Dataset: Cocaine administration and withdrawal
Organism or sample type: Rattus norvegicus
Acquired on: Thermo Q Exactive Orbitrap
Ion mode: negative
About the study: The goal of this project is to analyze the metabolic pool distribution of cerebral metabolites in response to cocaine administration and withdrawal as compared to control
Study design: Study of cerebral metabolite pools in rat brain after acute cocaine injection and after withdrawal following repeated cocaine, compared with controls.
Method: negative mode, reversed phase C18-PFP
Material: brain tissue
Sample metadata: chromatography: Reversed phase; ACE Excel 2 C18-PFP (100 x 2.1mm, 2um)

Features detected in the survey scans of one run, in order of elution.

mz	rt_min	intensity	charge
779.9	5.29	1.6e4	1
479.4	5.29	1.4e4	-
834.9	5.29	1.2e4	-
760.6	5.29	1.2e4	-
296.3	5.29	1.1e4	-
940.3	5.29	1.0e4	-
456.5	5.29	6.6e3	-
423.3	5.29	5.8e3	-
832.4	5.29	3.7e4	-
840.4	5.29	2.7e4	-
321.3	5.29	2.0e4	-
658.9	5.29	1.8e4	-
284.4	5.29	1.6e4	-
681.4	5.29	1.1e4	-
928.8	5.29	1.0e4	-
468.6	5.29	5.9e3	-
421.3	5.30	3.6e4	-
827.4	5.30	2.7e4	1
508.4	5.30	2.2e4	-
439.2	5.30	1.5e4	-
471.2	5.30	1.4e4	-
334.3	5.30	1.4e4	-
655.4	5.30	1.2e4	-
851.3	5.30	1.1e4	-
794.0	5.30	1.0e4	-
459.4	5.30	9.2e3	-
294.3	5.30	8.9e3	-
171.2	5.30	8.5e3	-
273.0	5.30	3.0e4	-
340.2	5.30	2.7e4	-
684.6	5.30	1.9e4	-
373.4	5.30	1.6e4	-
360.3	5.30	1.5e4	-
451.4	5.30	1.5e4	-
427.4	5.30	1.4e4	-
487.1	5.30	1.2e4	-
205.2	5.30	1.2e4	-
231.2	5.30	1.1e4	-
634.3	5.31	4.1e4	-
351.3	5.31	3.6e4	-
817.1	5.31	3.1e4	-
540.7	5.31	3.0e4	-
767.6	5.31	2.9e4	-
559.6	5.31	2.5e4	-
846.0	5.31	1.8e4	-
91.0	5.31	1.3e4	-
890.6	5.31	1.1e4	-
808.3	5.31	7.1e3	-
385.1	5.32	2.7e4	-
859.6	5.32	2.5e4	-
557.7	5.32	2.5e4	-
457.3	5.32	2.4e4	-
723.6	5.32	2.3e4	-
413.5	5.32	2.0e4	-
900.2	5.32	1.8e4	-
686.1	5.32	1.5e4	-
161.1	5.32	1.2e4	-
623.2	5.32	1.1e4	-
766.9	5.32	2.7e4	-
609.0	5.32	2.7e4	-
647.4	5.32	2.6e4	-
892.2	5.32	1.9e4	-
896.3	5.32	1.5e4	-
498.5	5.32	1.5e4	-
820.0	5.32	1.4e4	-
163.2	5.32	8.8e3	-
390.1	5.32	7.1e3	-
863.6	5.33	3.8e4	-
810.2	5.33	3.6e4	-
347.2	5.33	3.5e4	-
894.5	5.33	3.4e4	-
354.1	5.33	3.0e4	-
485.4	5.33	2.9e4	-
907.0	5.33	2.7e4	-
819.4	5.33	2.2e4	-
219.3	5.33	9.0e3	-
646.6	5.34	3.7e4	-
684.3	5.34	3.2e4	-
503.3	5.34	3.0e4	-
873.8	5.34	2.6e4	-
87.1	5.34	2.2e4	-
821.6	5.34	2.1e4	-
759.9	5.35	3.9e4	-
312.7	5.35	2.9e4	-
199.4	5.35	1.9e4	-
901.7	5.35	1.3e4	-
832.1	5.35	4.0e4	-
365.3	5.35	3.2e4	-
352.1	5.35	1.3e4	-
368.4	5.36	9.0e3	-
171.2	5.36	1.9e4	-
573.4	5.36	1.8e4	-
89.0	5.37	3.6e4	-
727.6	5.37	3.6e4	-
955.8	5.37	3.2e4	-
157.4	5.37	2.7e4	-
348.2	5.37	2.6e4	-
661.5	5.37	1.8e4	-
101.0	5.37	1.3e4	-
201.0	5.37	1.3e4	-
348.8	5.38	4.1e4	-
372.3	5.38	2.4e4	-
880.7	5.38	2.1e4	-
756.6	5.38	1.5e4	-
233.1	5.38	1.4e4	-
371.4	5.38	8.5e3	-
377.0	5.38	4.0e4	-
920.9	5.38	3.8e4	-
297.3	5.38	3.8e4	-
249.2	5.38	3.4e4	-
404.6	5.38	3.3e4	-
672.7	5.38	3.1e4	-
411.2	5.38	2.7e4	-
847.1	5.38	2.6e4	-
270.4	5.38	2.0e4	-
423.3	5.38	1.9e4	-
764.5	5.38	1.8e4	-
388.2	5.38	1.5e4	-
184.2	5.38	1.3e4	-
717.6	5.39	4.1e4	-
750.4	5.39	2.4e4	-
93.1	5.39	9.9e3	-
447.5	5.40	4.1e4	-
833.6	5.40	4.1e4	-
646.5	5.40	2.9e4	-
674.3	5.40	2.5e4	-
906.0	5.40	2.4e4	-
775.7	5.40	2.6e4	-
614.4	5.40	2.6e4	-
374.7	5.41	4.1e4	-
663.4	5.41	2.0e4	-
417.2	5.42	1.9e4	-
477.1	5.42	3.6e4	-
295.3	5.42	3.6e4	-
848.8	5.42	3.3e4	-
357.3	5.42	2.6e4	-
827.4	5.43	4.0e4	-
606.4	5.43	3.7e4	-
157.1	5.43	3.2e4	-
355.1	5.43	2.2e4	-
359.7	5.43	2.1e4	-
113.1	5.43	1.7e4	-
653.1	5.43	1.5e4	-
288.1	5.44	4.2e4	-
647.2	5.44	3.0e4	-
544.4	5.44	1.7e4	-
609.7	5.46	3.7e4	-
980.5	5.46	2.0e4	-
997.6	5.47	3.5e4	-
896.5	5.47	3.4e4	-
335.4	5.47	2.9e4	-
373.2	5.47	2.9e4	-
459.5	5.47	2.8e4	-
397.5	5.47	2.3e4	-
381.3	5.48	3.8e4	-
859.4	5.48	2.8e4	-
724.5	5.48	2.8e4	-
900.4	5.48	1.8e4	-
336.3	5.48	4.1e4	-
566.4	5.48	4.1e4	-
635.6	5.48	3.8e4	-
246.3	5.48	2.9e4	-
395.1	5.48	2.7e4	-
656.4	5.48	2.7e4	-
121.1	5.48	1.2e4	-
228.3	5.48	1.1e4	-
424.2	5.48	9.8e3	-
304.3	5.49	3.5e4	-
793.4	5.49	3.3e4	-
730.5	5.49	1.3e4	-
881.1	5.49	1.2e4	-
958.1	5.49	9.2e3	-
655.4	5.50	3.9e4	-
229.1	5.50	3.7e4	-
247.4	5.50	3.6e4	-
157.1	5.50	2.9e4	1
864.2	5.50	2.7e4	-
223.1	5.50	1.8e4	-
647.5	5.50	1.5e4	-
767.6	5.50	1.5e4	-
779.0	5.50	1.2e4	-
877.6	5.50	4.0e4	1
517.5	5.50	2.8e4	1
926.7	5.50	2.5e4	-
815.8	5.50	2.4e4	-
948.4	5.50	1.1e4	-
973.4	5.50	9.2e3	-
892.2	5.51	3.9e4	-
993.0	5.51	1.9e4	-
352.4	5.51	1.8e4	-
257.3	5.51	1.7e4	-
534.3	5.51	1.7e4	-
300.6	5.51	1.2e4	-
143.1	5.51	1.2e4	-
419.3	5.51	1.1e4	-
861.3	5.51	1.1e4	-
889.4	5.51	9.6e3	-
894.3	5.51	7.4e3	-
384.4	5.51	6.8e3	-
953.2	5.51	5.9e3	-
845.3	5.52	2.8e4	-
906.1	5.52	2.5e4	-
221.1	5.52	2.5e4	-
577.9	5.52	1.6e4	-
460.3	5.52	1.6e4	-
811.8	5.52	1.5e4	-
391.2	5.52	1.5e4	-
535.5	5.52	1.4e4	-
407.2	5.52	1.3e4	-
137.2	5.52	1.0e4	-
696.6	5.52	9.2e3	-
594.5	5.52	8.7e3	-
899.5	5.52	8.7e3	-
456.4	5.52	7.9e3	-
109.0	5.52	7.7e3	-
694.4	5.52	7.4e3	-
710.6	5.52	6.7e3	-
377.4	5.52	6.3e3	-
753.5	5.52	6.1e3	-
904.1	5.52	3.0e4	-
863.9	5.52	2.7e4	-
778.3	5.52	2.3e4	-
277.3	5.52	2.3e4	-
683.5	5.52	2.1e4	-
367.2	5.52	2.1e4	-
796.2	5.52	1.5e4	-
298.4	5.52	1.2e4	-
927.7	5.52	1.2e4	-
886.1	5.52	1.1e4	-
767.2	5.52	9.8e3	-
619.6	5.52	9.2e3	-
810.9	5.52	8.7e3	-
782.4	5.52	8.5e3	-
422.9	5.52	8.5e3	-
214.2	5.52	8.1e3	-
145.0	5.52	6.6e3	-
467.5	5.52	6.1e3	-
903.8	5.53	4.0e4	-
791.2	5.53	2.9e4	-
673.0	5.53	2.9e4	-
349.4	5.53	1.9e4	-
237.2	5.53	1.8e4	-
567.3	5.53	8.8e3	-
173.0	5.53	7.9e3	-
921.0	5.53	6.0e3	-
389.4	5.53	5.9e3	-
436.5	5.53	5.9e3	-
372.4	5.54	2.1e4	-
891.2	5.54	1.9e4	-
241.3	5.54	1.6e4	-
878.2	5.54	1.6e4	-
604.4	5.54	1.4e4	-
533.2	5.54	1.4e4	-
435.3	5.54	1.1e4	-
314.4	5.54	8.8e3	-
350.3	5.54	7.8e3	-
631.4	5.54	6.8e3	-
749.8	5.54	5.6e3	-
777.2	5.54	4.0e4	-
280.4	5.54	3.2e4	-
382.2	5.54	2.7e4	-
383.2	5.54	1.4e4	-
398.7	5.54	1.3e4	-
652.6	5.54	1.2e4	-
879.7	5.54	9.0e3	-
572.3	5.54	8.5e3	1
947.7	5.54	8.1e3	-
201.2	5.54	7.1e3	-
887.6	5.54	6.3e3	-
911.8	5.54	6.2e3	-
657.3	5.55	1.5e4	-
626.7	5.55	1.2e4	-
916.6	5.55	7.6e3	-
964.0	5.55	7.0e3	-
437.3	5.55	6.9e3	-
751.5	5.55	6.6e3	-
716.6	5.55	6.2e3	-
867.2	5.55	6.1e3	-
658.9	5.56	3.3e4	-
662.6	5.56	2.6e4	-
932.4	5.56	1.5e4	-
396.8	5.56	1.2e4	-
627.6	5.56	1.0e4	-
937.8	5.56	9.3e3	-
769.5	5.56	7.7e3	-
251.3	5.56	6.9e3	-
794.4	5.56	3.1e4	-
905.5	5.56	2.4e4	-
654.5	5.56	2.4e4	-
675.7	5.56	1.6e4	-
85.1	5.56	1.5e4	-
667.6	5.56	1.3e4	-
129.0	5.56	1.3e4	-
464.5	5.56	1.3e4	-
756.6	5.56	1.0e4	-
315.4	5.56	7.3e3	-
757.9	5.56	5.8e3	-
433.3	5.57	3.2e4	-
439.2	5.57	1.5e4	-
945.2	5.57	1.5e4	-
779.9	5.57	1.2e4	-
699.6	5.57	1.1e4	-
524.5	5.57	1.1e4	-
906.5	5.57	2.3e4	-
431.3	5.57	2.2e4	-
775.7	5.57	1.4e4	-
722.1	5.57	1.3e4	-
850.7	5.57	1.2e4	-
518.4	5.57	1.2e4	-
702.7	5.57	8.8e3	-
679.3	5.57	7.8e3	-
242.3	5.57	6.8e3	-
744.5	5.57	5.6e3	-
363.2	5.58	4.1e4	-
660.7	5.58	3.9e4	1
763.9	5.58	2.8e4	1
714.5	5.58	2.3e4	-
640.7	5.58	2.2e4	-
415.2	5.58	2.0e4	-
632.2	5.58	1.9e4	-
897.6	5.58	1.6e4	-
348.4	5.58	1.6e4	-
703.5	5.58	1.5e4	-
910.4	5.58	9.3e3	-
733.0	5.58	9.2e3	-
755.0	5.59	3.4e4	-
800.5	5.59	3.0e4	-
648.0	5.59	2.9e4	-
715.7	5.59	2.5e4	-
697.3	5.59	2.1e4	-
595.4	5.59	1.8e4	-
845.4	5.59	1.7e4	-
910.9	5.59	1.5e4	-
859.1	5.59	1.4e4	-
387.4	5.59	1.2e4	-
511.3	5.59	9.0e3	-
334.4	5.60	3.5e4	-
706.4	5.60	2.3e4	-
538.8	5.60	1.8e4	-
441.3	5.60	1.5e4	-
827.4	5.60	1.4e4	-
352.5	5.60	1.3e4	-
720.3	5.60	1.2e4	-
361.3	5.60	1.2e4	-
425.5	5.60	1.0e4	-
892.0	5.60	4.0e4	1
933.5	5.60	2.8e4	-
791.5	5.60	2.7e4	-
839.2	5.60	2.3e4	-
534.5	5.60	2.1e4	-
606.9	5.60	2.1e4	-
619.1	5.60	1.8e4	-
322.3	5.60	1.8e4	-
779.3	5.60	1.7e4	-
337.3	5.60	1.6e4	-
401.4	5.60	1.6e4	-
368.5	5.60	1.0e4	-
622.2	5.60	1.0e4	-
131.0	5.60	9.6e3	-
582.7	5.60	9.4e3	-
495.3	5.60	6.7e3	-
876.8	5.61	4.2e4	-
369.3	5.61	4.0e4	-
249.2	5.61	4.0e4	-
875.5	5.61	3.9e4	-
925.2	5.61	3.3e4	-
464.2	5.61	3.2e4	1
570.6	5.61	3.0e4	-
656.5	5.61	3.0e4	-
381.0	5.61	3.0e4	-
583.3	5.61	2.5e4	-
795.4	5.61	2.5e4	1
354.6	5.61	2.1e4	-
406.6	5.61	2.0e4	-
384.3	5.61	1.9e4	-
115.0	5.61	1.6e4	-
862.8	5.61	1.4e4	-
341.4	5.61	1.2e4	-
768.4	5.61	1.0e4	-
231.4	5.62	3.9e4	-
323.1	5.62	3.4e4	-
629.5	5.62	3.3e4	-
199.3	5.62	2.0e4	-
747.6	5.62	1.1e4	-
906.8	5.62	1.1e4	-
342.5	5.62	8.9e3	-
454.4	5.62	6.0e3	-
637.7	5.62	3.0e4	-
627.3	5.62	2.7e4	-
213.2	5.62	2.3e4	1
423.4	5.62	2.0e4	-
537.6	5.62	1.8e4	-
527.3	5.62	1.6e4	-
457.2	5.62	9.0e3	-
678.8	5.62	8.8e3	-
684.4	5.63	3.4e4	-
225.2	5.63	1.8e4	-
844.3	5.63	1.8e4	-
448.7	5.63	1.5e4	-
113.0	5.63	1.2e4	-
